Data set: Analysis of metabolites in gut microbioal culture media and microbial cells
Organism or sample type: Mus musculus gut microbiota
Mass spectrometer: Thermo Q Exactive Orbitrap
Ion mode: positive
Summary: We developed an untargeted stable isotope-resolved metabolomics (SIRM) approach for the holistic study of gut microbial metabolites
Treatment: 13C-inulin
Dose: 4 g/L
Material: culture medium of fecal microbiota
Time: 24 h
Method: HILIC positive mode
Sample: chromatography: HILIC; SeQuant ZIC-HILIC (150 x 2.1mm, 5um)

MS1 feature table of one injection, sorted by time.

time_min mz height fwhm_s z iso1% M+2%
7.21 138.091 1.0e6 40 - - -
7.21 154.043 8.7e5 30 - - -
7.21 301.059 8.3e5 21 - - -
7.23 202.082 6.0e6 11 1 9 -
7.23 300.067 5.0e6 21 1 8 9
7.23 185.055 3.9e6 11 - - -
7.23 265.094 1.1e6 21 - - -
7.23 264.091 1.0e6 24 - - -
7.23 256.058 9.7e5 17 - - -
7.23 73.076 8.6e5 14 - - -
7.23 145.061 8.3e5 24 - - -
7.26 165.113 5.3e6 9 - - -
7.28 264.166 3.5e6 16 - - -
7.28 297.057 3.3e6 20 1 27 9
7.28 257.058 8.2e5 19 - - -
7.30 141.996 4.2e6 21 1 5 -
7.35 164.110 1.6e6 11 - - -
7.35 190.143 8.8e5 17 - - -
7.38 163.106 6.2e6 11 - - -
7.38 162.103 4.1e6 11 - - -
7.38 212.113 1.1e6 17 - - -
7.38 189.087 1.1e6 14 - - -
7.38 235.168 1.1e6 13 - - -
7.38 358.160 8.4e5 21 - - -
7.38 178.044 8.2e5 29 - - -
7.40 305.134 6.5e6 10 1 18 -
7.40 244.129 6.3e6 29 1 10 -
7.40 234.079 2.6e6 51 - - -
7.40 455.212 2.6e6 20 1 19 -
7.40 292.125 2.5e6 11 - - -
7.40 289.102 2.5e6 19 1 14 -
7.40 155.067 2.3e6 13 - - -
7.40 188.091 1.9e6 17 - - -
7.40 291.122 1.9e6 13 - - -
7.40 289.115 1.8e6 11 - - -
7.40 290.118 1.7e6 11 - - -
7.40 152.057 1.7e6 11 - - -
7.40 153.060 1.4e6 13 - - -
7.40 154.063 1.3e6 14 - - -
7.40 144.085 1.2e6 19 - - -
7.40 317.174 1.1e6 11 - - -
7.40 240.191 9.8e5 20 - - -
7.40 112.087 9.3e5 14 - - -
7.40 114.092 8.7e5 36 - - -
7.42 280.139 1.7e6 19 1 21 -
7.42 293.128 1.1e6 19 - - -
7.42 173.056 1.1e6 19 - - -
7.42 175.071 1.0e6 16 - - -
7.42 196.118 8.8e5 17 - - -
7.42 126.091 8.8e5 17 - - -
7.42 175.017 8.4e5 23 - - -
7.45 159.089 2.1e6 14 - - -
7.45 284.052 1.6e6 17 - - -
7.45 384.187 1.3e6 23 - - -
7.45 192.133 1.2e6 16 - - -
7.45 486.220 9.8e5 13 - - -
7.45 218.113 9.0e5 16 - - -
7.45 195.143 8.3e5 14 - - -
7.47 476.186 2.1e6 14 - - -
7.47 484.213 1.4e6 11 - - -
7.47 253.129 1.2e6 39 - - -
7.47 182.045 1.1e6 13 - - -
7.47 485.216 1.1e6 13 - - -
7.47 483.209 1.1e6 10 - - -
7.49 183.095 2.2e6 13 - - -
7.49 360.686 1.8e6 14 - - -
7.49 248.151 1.6e6 16 - - -
7.49 183.077 1.5e6 6 - - -
7.49 158.087 9.9e5 17 - - -
7.49 487.223 9.0e5 10 - - -
7.49 300.166 8.8e5 19 - - -
7.49 249.154 8.2e5 16 - - -
7.52 267.108 5.3e6 19 - - -
7.52 134.117 3.2e6 40 - - -
7.52 252.147 2.6e6 24 - - -
7.52 318.129 2.0e6 26 - - -
7.52 250.158 1.6e6 16 - - -
7.52 465.126 1.5e6 7 1 47 -
7.52 250.101 1.3e6 13 - - -
7.52 264.119 9.7e5 16 - - -
7.52 204.097 9.5e5 16 - - -
7.52 215.081 8.5e5 9 - - -
7.52 165.046 8.3e5 10 - - -
7.54 253.150 6.1e6 23 - - -
7.54 246.127 5.9e6 24 - - -
7.54 160.042 4.5e6 56 - - -
7.54 589.281 3.6e6 13 1 25 -
7.54 247.129 3.4e6 27 - - -
7.54 189.069 3.0e6 20 - - -
7.54 526.261 2.3e6 21 1 26 -
7.54 191.154 1.8e6 27 - - -
7.54 134.060 1.7e6 24 - - -
7.54 263.634 1.6e6 9 - - -
7.54 357.212 1.5e6 19 - - -
7.54 470.175 1.2e6 13 - - -
7.54 165.060 1.2e6 16 - - -
7.54 241.129 1.1e6 13 - - -
7.54 117.130 1.1e6 21 - - -
7.54 720.365 1.1e6 13 - - -
7.54 282.046 1.0e6 14 - - -
7.54 254.149 8.9e5 16 - - -
7.54 251.161 8.8e5 14 - - -
7.54 136.081 8.6e5 6 - - -
7.54 161.038 8.3e5 20 - - -
7.57 298.114 2.3e6 17 - - -
7.59 182.088 4.7e6 9 - - -
7.59 119.072 2.3e6 26 - - -
7.59 219.134 1.2e6 17 - - -
7.59 186.094 1.1e6 19 - - -
7.61 187.098 2.7e6 19 - - -
7.61 251.143 1.8e6 24 - - -
7.61 155.071 1.6e6 19 - - -
7.64 188.101 7.2e6 19 - - -
7.64 268.113 7.1e6 23 - - -
7.64 363.154 6.7e6 16 1 27 -
7.64 304.150 5.4e6 19 1 16 -
7.64 121.065 5.2e6 19 1 11 -
7.64 162.112 4.8e6 20 - - -
7.64 118.065 4.1e6 19 - - -
7.64 289.160 3.9e6 41 - - -
7.64 582.323 3.6e6 16 1 37 -
7.64 172.078 3.1e6 19 - - -
7.64 127.076 2.7e6 19 - - -
7.64 231.091 2.7e6 16 - - -
7.64 318.165 2.5e6 26 - - -
7.64 361.138 1.9e6 14 - - -
7.64 387.186 1.6e6 19 - - -
7.64 272.181 1.6e6 14 - - -
7.64 129.064 1.6e6 16 - - -
7.64 319.207 1.6e6 26 1 18 -
7.64 171.075 1.5e6 17 - - -
7.64 88.076 1.4e6 19 - - -
7.64 209.092 1.3e6 17 - - -
7.64 95.050 1.2e6 19 - - -
7.64 372.185 1.2e6 17 - - -
7.64 288.156 1.2e6 23 - - -
7.64 126.073 1.1e6 14 - - -
7.64 321.213 9.0e5 24 - - -
7.64 240.035 8.2e5 9 - - -
7.66 279.037 6.4e6 30 - - -
7.66 167.154 5.7e6 34 - - -
7.66 130.068 5.4e6 20 - - -
7.66 143.099 4.9e6 19 - - -
7.66 181.099 4.8e6 26 1 18 51
7.66 170.112 4.6e6 27 - - -
7.66 183.078 4.4e6 19 - - -
7.66 235.120 4.3e6 14 - - -
7.66 211.107 2.5e6 26 - - -
7.66 331.160 2.1e6 24 - - -
7.66 91.055 2.1e6 17 - - -
7.66 107.049 2.0e6 20 - - -
7.66 303.202 1.9e6 17 - - -
7.66 161.136 1.8e6 20 - - -
7.66 156.074 1.7e6 17 - - -
7.66 142.096 1.6e6 19 - - -
7.66 302.134 1.5e6 11 - - -
7.66 255.145 1.5e6 33 - - -
7.66 137.060 1.3e6 24 - - -
7.66 240.134 1.3e6 20 - - -
7.66 371.181 1.0e6 14 - - -
7.66 401.182 9.1e5 13 - - -
7.66 109.065 8.6e5 20 - - -
7.66 279.119 8.6e5 11 - - -
7.68 182.074 7.1e6 19 - - -
7.68 182.017 2.2e6 19 - - -
7.68 223.107 1.8e6 17 - - -
7.68 154.097 1.6e6 21 - - -
7.68 164.092 1.3e6 27 - - -
7.68 310.175 1.3e6 24 - - -
7.68 234.117 1.0e6 19 - - -
7.68 250.093 8.6e5 23 - - -
7.71 348.176 7.9e6 14 1 19 -
7.71 139.098 6.3e6 20 - - -
7.71 343.233 1.3e6 61 - - -
7.71 167.062 1.2e6 6 - - -
7.73 180.069 8.0e6 17 1 14 16
7.73 248.124 3.9e6 23 - - -
7.73 277.030 3.3e6 24 1 31 -
7.73 344.181 3.2e6 21 1 20 -
7.73 266.114 2.7e6 14 - - -
7.73 254.051 2.4e6 23 - - -
7.73 277.112 1.9e6 14 - - -
7.73 170.056 1.7e6 19 - - -
7.73 161.092 1.6e6 24 - - -
7.73 133.015 1.5e6 31 - - -
7.73 402.185 1.2e6 20 - - -
7.73 275.105 1.0e6 13 - - -
7.73 314.134 8.8e5 27 - - -
7.73 85.065 8.5e5 9 - - -
7.73 168.159 8.1e5 14 - - -
7.76 194.044 4.6e6 27 1 15 -
7.76 316.089 4.4e6 11 - - -
7.76 282.036 3.3e6 27 - - -
7.76 229.093 2.9e6 13 - - -
7.76 291.145 2.8e6 11 - - -
7.76 314.082 2.2e6 13 - - -
7.76 183.095 2.1e6 16 - - -
7.76 129.056 1.7e6 14 - - -
7.76 405.196 1.3e6 21 - - -
7.76 212.066 1.2e6 13 - - -
7.76 124.039 1.1e6 10 - - -
7.76 293.152 9.8e5 9 - - -
7.78 315.086 7.2e6 13 - - -
7.78 313.079 3.9e6 14 - - -
7.78 372.171 3.3e6 24 - - -
7.78 186.106 3.3e6 13 - - -
7.78 191.102 2.6e6 31 - - -
7.78 289.139 2.5e6 13 1 30 -
7.78 490.263 2.4e6 14 2 65 -
7.78 102.092 2.4e6 20 - - -
7.78 297.003 2.0e6 17 - - -
7.78 167.112 2.0e6 29 - - -
7.78 575.297 1.8e6 11 - - -
7.78 317.092 1.7e6 11 - - -
7.78 215.102 1.6e6 13 - - -
7.78 434.047 1.3e6 11 - - -
7.78 138.094 1.3e6 14 - - -
7.78 465.197 1.3e6 30 - - -
7.78 389.202 1.3e6 16 - - -
7.78 305.134 1.2e6 16 - - -
7.78 265.111 1.2e6 14 - - -
7.78 230.124 1.1e6 14 - - -
7.78 400.056 1.0e6 16 - - -
7.78 89.042 1.0e6 10 - - -
7.78 223.102 9.5e5 19 - - -
7.78 277.139 9.2e5 27 - - -
7.80 171.113 2.8e6 104 - - -
7.80 207.097 2.7e6 19 - - -
7.80 240.149 2.2e6 51 - - -
7.80 412.116 2.0e6 11 - - -
7.80 222.097 1.6e6 20 - - -
7.80 214.082 1.2e6 17 - - -
7.80 226.155 1.2e6 16 - - -
7.80 374.049 1.2e6 14 - - -
7.80 322.142 1.1e6 9 - - -
7.80 226.118 9.9e5 51 - - -
7.80 292.102 9.6e5 29 - - -
7.80 215.122 9.0e5 20 - - -
7.83 253.093 8.2e6 13 1 12 -
7.83 272.089 2.2e6 40 - - -
7.83 336.121 1.4e6 13 - - -
7.83 374.166 1.4e6 16 - - -
7.83 327.013 1.4e6 23 - - -
7.83 204.117 1.4e6 14 - - -
7.83 159.113 1.0e6 24 - - -
7.83 169.080 9.4e5 13 - - -
7.83 122.097 8.7e5 61 - - -
7.83 405.143 8.5e5 10 - - -
7.85 274.092 6.6e6 19 1 12 -
7.85 261.144 4.7e6 16 - - -
7.85 356.144 2.0e6 19 - - -
7.85 151.070 1.8e6 11 - - -
7.85 238.070 1.4e6 19 - - -
7.85 294.117 1.3e6 17 - - -
7.85 155.093 1.3e6 19 - - -
7.85 298.050 1.3e6 14 - - -
7.85 199.071 1.1e6 23 - - -
7.85 342.110 1.1e6 20 - - -
7.85 145.097 1.1e6 20 - - -
7.85 168.113 9.6e5 21 - - -
7.85 311.072 8.7e5 13 - - -
7.87 417.176 3.4e6 16 - - -
7.87 341.029 1.8e6 16 - - -
7.87 134.027 1.5e6 54 - - -
7.87 245.076 9.0e5 11 - - -
7.87 220.129 8.7e5 14 - - -
7.90 324.129 2.2e6 13 - - -
7.92 343.035 2.4e6 14 - - -
7.95 130.050 7.5e6 19 1 6 -
7.95 314.046 5.5e6 20 - - -
7.95 84.045 3.1e6 14 - - -
7.95 301.150 2.6e6 20 - - -
7.95 157.061 2.5e6 14 - - -
7.95 281.992 2.1e6 11 - - -
7.95 455.224 2.0e6 14 - - -
7.95 311.036 1.8e6 20 - - -
7.95 182.076 1.7e6 6 - - -
7.95 545.234 1.6e6 20 1 40 -
7.95 548.295 1.4e6 14 - - -
7.95 249.081 1.4e6 16 - - -
7.95 152.070 1.4e6 20 - - -
7.95 331.208 1.2e6 26 - - -
7.95 305.171 1.2e6 14 - - -
7.95 287.123 1.0e6 16 - - -
7.95 112.040 9.9e5 11 - - -
7.95 307.095 9.9e5 30 - - -
7.95 418.180 8.4e5 13 - - -
7.97 90.055 7.3e6 13 - - -
7.97 264.091 3.9e6 13 - - -
7.97 129.066 3.9e6 14 - - -
7.97 280.141 3.7e6 13 - - -
7.97 265.094 3.7e6 13 1 24 -
7.97 102.055 3.6e6 16 - - -
7.97 278.134 3.3e6 11 1 32 -
7.97 137.074 3.1e6 11 - - -
7.97 244.092 2.7e6 17 - - -
7.97 119.064 2.7e6 14 - - -
7.97 281.144 2.7e6 10 - - -
7.97 228.116 1.6e6 13 - - -
7.97 147.076 1.6e6 17 - - -
7.97 259.128 1.4e6 40 - - -
7.97 136.071 1.4e6 11 - - -
7.97 247.074 1.3e6 29 - - -
7.97 212.086 1.2e6 13 - - -
7.97 271.092 1.1e6 16 - - -
7.97 93.065 1.1e6 13 - - -
7.97 289.030 1.0e6 11 - - -
7.97 261.081 8.7e5 13 - - -
7.97 351.067 8.6e5 9 - - -
7.99 258.108 5.5e6 13 1 12 -
7.99 177.999 2.1e6 17 - - -
7.99 313.042 1.4e6 19 - - -
7.99 241.081 1.3e6 11 - - -
7.99 356.666 1.2e6 13 - - -
7.99 293.126 9.3e5 21 - - -
7.99 414.233 9.2e5 21 - - -
7.99 286.103 9.0e5 19 - - -
8.02 120.066 2.9e6 14 - - -
8.02 359.183 2.5e6 17 - - -
8.02 163.071 2.5e6 14 - - -
8.02 394.172 1.8e6 14 - - -
8.02 266.107 1.5e6 13 - - -
8.02 168.049 1.4e6 24 - - -
8.02 358.180 9.1e5 10 - - -
8.02 178.112 8.9e5 26 - - -
8.02 737.392 8.7e5 14 - - -
8.02 264.099 8.5e5 23 - - -
8.04 253.084 5.4e6 19 - - -
8.04 392.165 1.5e6 14 - - -
8.04 395.176 1.2e6 11 - - -
8.04 364.116 1.1e6 30 - - -
8.06 239.102 5.0e6 10 1 12 -
8.06 220.101 4.7e6 10 - - -
8.06 277.085 3.4e6 24 - - -
8.06 70.066 3.0e6 29 - - -
8.06 148.060 1.8e6 17 - - -
8.06 230.989 1.8e6 16 - - -
8.06 396.125 1.7e6 14 - - -
8.06 320.090 1.7e6 13 - - -
8.06 286.114 1.7e6 17 - - -
8.06 103.051 1.4e6 11 - - -
8.06 320.127 1.3e6 14 - - -
8.06 150.058 1.2e6 14 - - -
8.06 293.113 1.1e6 26 - - -
8.06 196.118 1.0e6 14 - - -
8.06 283.160 8.5e5 9 - - -
8.06 321.155 8.3e5 11 - - -
8.09 443.242 5.5e6 13 - - -
8.09 181.128 2.9e6 26 - - -
8.09 332.192 2.8e6 14 - - -
8.09 184.060 2.8e6 13 - - -
8.09 442.239 2.3e6 14 - - -
8.09 228.032 2.2e6 13 - - -
8.09 219.098 9.3e5 11 - - -
8.09 381.125 8.5e5 10 - - -
8.11 344.181 6.7e6 13 1 18 -
8.11 114.083 4.3e6 26 - - -
8.11 254.088 4.1e6 14 1 20 -
8.11 231.091 3.4e6 17 - - -
8.11 284.135 3.1e6 13 - - -
8.11 301.059 2.9e6 11 - - -
8.11 256.058 2.9e6 13 - - -
8.11 270.165 2.6e6 21 - - -
8.11 495.232 1.2e6 13 2 60 -
8.14 272.052 2.9e6 16 - - -
8.14 375.186 2.2e6 17 - - -
8.14 238.092 1.6e6 13 - - -
8.14 178.044 1.4e6 21 - - -
8.14 239.096 1.2e6 11 - - -
8.14 236.086 1.0e6 11 - - -
8.14 294.987 9.0e5 20 - - -
8.14 325.150 8.1e5 21 - - -
8.16 313.102 4.3e6 13 1 20 -
8.16 162.076 3.9e6 14 - - -
8.16 250.084 2.9e6 14 - - -
8.16 270.046 1.9e6 16 - - -
8.16 301.139 1.3e6 11 - - -
8.16 231.046 1.2e6 14 - - -
8.16 262.075 9.1e5 7 - - -
8.16 251.114 8.9e5 11 - - -
8.18 180.124 7.1e6 27 - - -
8.18 306.142 4.5e6 24 - - -
8.18 235.119 4.0e6 14 - - -
8.18 348.176 2.1e6 14 - - -
8.18 252.091 1.6e6 13 - - -
8.18 346.106 1.4e6 20 - - -
8.18 370.155 1.2e6 24 - - -
8.18 177.122 9.4e5 24 - - -
8.21 131.109 2.9e6 29 - - -
8.21 250.074 2.5e6 14 - - -
8.21 146.054 1.5e6 20 - - -
8.21 213.016 1.0e6 19 - - -
8.21 228.098 1.0e6 16 - - -
8.21 278.124 9.6e5 13 - - -
8.21 130.059 9.5e5 14 - - -
8.23 252.081 6.6e6 21 - - -
8.23 371.158 5.1e6 24 - - -
8.23 224.058 3.4e6 31 - - -
8.23 148.023 2.3e6 14 - - -
8.23 371.203 2.2e6 14 - - -
